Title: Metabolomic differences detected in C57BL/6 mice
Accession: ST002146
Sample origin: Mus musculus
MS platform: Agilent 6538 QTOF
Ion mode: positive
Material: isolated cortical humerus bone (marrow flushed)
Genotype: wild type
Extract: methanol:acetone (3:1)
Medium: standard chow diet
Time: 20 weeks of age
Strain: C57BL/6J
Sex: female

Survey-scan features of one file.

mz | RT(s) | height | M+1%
1100.221 | 210 | 1.9e3 | -
1144.196 | 210 | 1.7e3 | -
272.793 | 211 | 7.6e3 | -
274.790 | 211 | 5.1e3 | -
398.735 | 211 | 5.0e3 | -
690.522 | 211 | 5.0e3 | -
448.660 | 211 | 4.8e3 | -
446.665 | 211 | 4.7e3 | -
806.438 | 211 | 4.6e3 | -
388.708 | 211 | 4.6e3 | -
514.651 | 211 | 4.6e3 | -
224.862 | 211 | 4.5e3 | -
212.835 | 211 | 3.9e3 | -
504.625 | 211 | 3.4e3 | -
704.501 | 211 | 3.2e3 | -
518.643 | 211 | 2.5e3 | -
924.352 | 211 | 2.5e3 | -
234.891 | 211 | 2.5e3 | -
1002.272 | 211 | 1.9e3 | -
1068.274 | 211 | 1.9e3 | -
1360.038 | 211 | 1.7e3 | -
1158.173 | 211 | 1.6e3 | -
116.106 | 213 | 9.8e3 | -
175.150 | 213 | 8.5e3 | -
137.110 | 213 | 7.9e3 | -
270.792 | 213 | 7.5e3 | -
117.101 | 213 | 6.6e3 | -
814.378 | 213 | 5.6e3 | -
107.070 | 213 | 5.2e3 | -
648.538 | 213 | 4.8e3 | -
646.538 | 213 | 4.2e3 | -
708.495 | 213 | 4.1e3 | -
530.623 | 213 | 3.8e3 | -
590.581 | 213 | 3.5e3 | -
390.706 | 213 | 3.5e3 | -
450.658 | 213 | 3.4e3 | -
624.533 | 213 | 3.3e3 | -
774.485 | 213 | 3.2e3 | -
508.617 | 213 | 3.0e3 | -
1000.277 | 213 | 2.9e3 | -
688.522 | 213 | 2.8e3 | -
396.737 | 213 | 2.8e3 | -
408.763 | 213 | 2.8e3 | -
114.088 | 213 | 2.7e3 | -
834.436 | 213 | 2.6e3 | -
330.748 | 213 | 2.6e3 | -
444.668 | 213 | 2.5e3 | -
682.494 | 213 | 2.4e3 | -
998.282 | 213 | 2.3e3 | -
1018.246 | 213 | 2.2e3 | -
1008.308 | 213 | 2.2e3 | -
454.698 | 213 | 2.1e3 | -
940.325 | 213 | 2.0e3 | -
1086.241 | 213 | 2.0e3 | -
1016.251 | 213 | 1.9e3 | -
1082.237 | 213 | 1.8e3 | -
890.402 | 213 | 1.7e3 | -
938.324 | 213 | 1.7e3 | -
1150.144 | 213 | 1.5e3 | -
262.196 | 214 | 6.3e3 | -
222.864 | 214 | 5.6e3 | -
830.355 | 214 | 5.1e3 | -
812.384 | 214 | 4.9e3 | -
406.677 | 214 | 4.7e3 | -
506.619 | 214 | 4.6e3 | -
840.386 | 214 | 4.5e3 | -
532.620 | 214 | 4.3e3 | -
522.594 | 214 | 4.2e3 | -
706.497 | 214 | 4.0e3 | -
464.637 | 214 | 3.7e3 | -
588.580 | 214 | 3.7e3 | -
766.454 | 214 | 3.7e3 | -
414.712 | 214 | 3.6e3 | -
842.380 | 214 | 3.5e3 | -
698.468 | 214 | 3.2e3 | -
838.391 | 214 | 3.2e3 | -
650.541 | 214 | 3.0e3 | -
680.488 | 214 | 3.0e3 | -
754.427 | 214 | 3.0e3 | -
820.413 | 214 | 2.9e3 | -
280.824 | 214 | 2.9e3 | -
710.486 | 214 | 2.9e3 | -
592.577 | 214 | 2.8e3 | -
113.105 | 214 | 2.7e3 | -
776.480 | 214 | 2.7e3 | -
142.119 | 214 | 2.5e3 | -
534.620 | 214 | 2.5e3 | -
642.503 | 214 | 2.4e3 | -
566.574 | 214 | 2.4e3 | -
658.567 | 214 | 2.3e3 | -
282.821 | 214 | 2.3e3 | -
1074.213 | 214 | 2.3e3 | -
1014.257 | 214 | 2.3e3 | -
402.682 | 214 | 2.2e3 | -
1102.208 | 214 | 2.2e3 | -
1058.235 | 214 | 2.1e3 | -
1366.002 | 214 | 2.0e3 | -
1056.235 | 214 | 2.0e3 | -
1090.189 | 214 | 2.0e3 | -
922.355 | 214 | 2.0e3 | -
